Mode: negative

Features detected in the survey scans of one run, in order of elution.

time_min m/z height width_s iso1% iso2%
70.44 714.543 5.1e3 123 - -
70.44 1000.501 3.8e3 100 - -
70.44 1061.654 3.7e3 84 - -
70.44 1322.665 2.1e3 29 - -
70.44 775.538 2.0e3 37 - -
70.44 795.374 1.5e3 13 - -
70.47 758.510 4.1e3 129 - -
70.47 1002.498 2.4e3 91 - -
70.47 777.521 1.6e3 41 - -
70.58 375.295 7.1e3 592 - -
70.58 571.291 6.5e3 31 25 -
70.66 935.516 7.6e3 88 - -
70.66 894.522 3.4e3 83 - -
70.66 1078.774 2.2e3 33 - -
70.66 640.386 1.9e3 57 - -
70.66 1137.668 1.8e3 19 - -
70.66 960.496 1.7e3 31 - -
70.66 845.478 1.6e3 68 - -
70.69 748.518 1.2e4 102 - -
70.69 617.312 2.7e3 22 - -
70.69 761.556 2.7e3 79 - -
70.69 854.495 2.3e3 335 - -
70.73 605.408 1.9e3 40 63 -
70.73 1122.789 1.6e3 111 - -
70.84 750.514 3.5e3 95 - -
70.84 869.541 3.3e3 351 - -
70.84 935.478 3.0e3 35 - -
70.84 759.513 2.6e3 134 - -
70.84 807.510 1.7e3 13 - -
70.84 864.508 1.6e3 13 - -
70.84 855.496 1.6e3 134 - -
70.91 794.484 3.2e3 195 - -
70.98 453.273 7.5e3 710 - -
70.98 528.903 2.6e3 551 - -
70.98 1042.651 1.7e3 140 - -
71.06 275.169 4.3e3 18 - -
71.13 422.926 2.0e3 229 - -
71.25 431.222 1.6e3 18 - -
71.28 571.292 3.4e3 25 32 -
71.28 321.211 2.9e3 18 - -
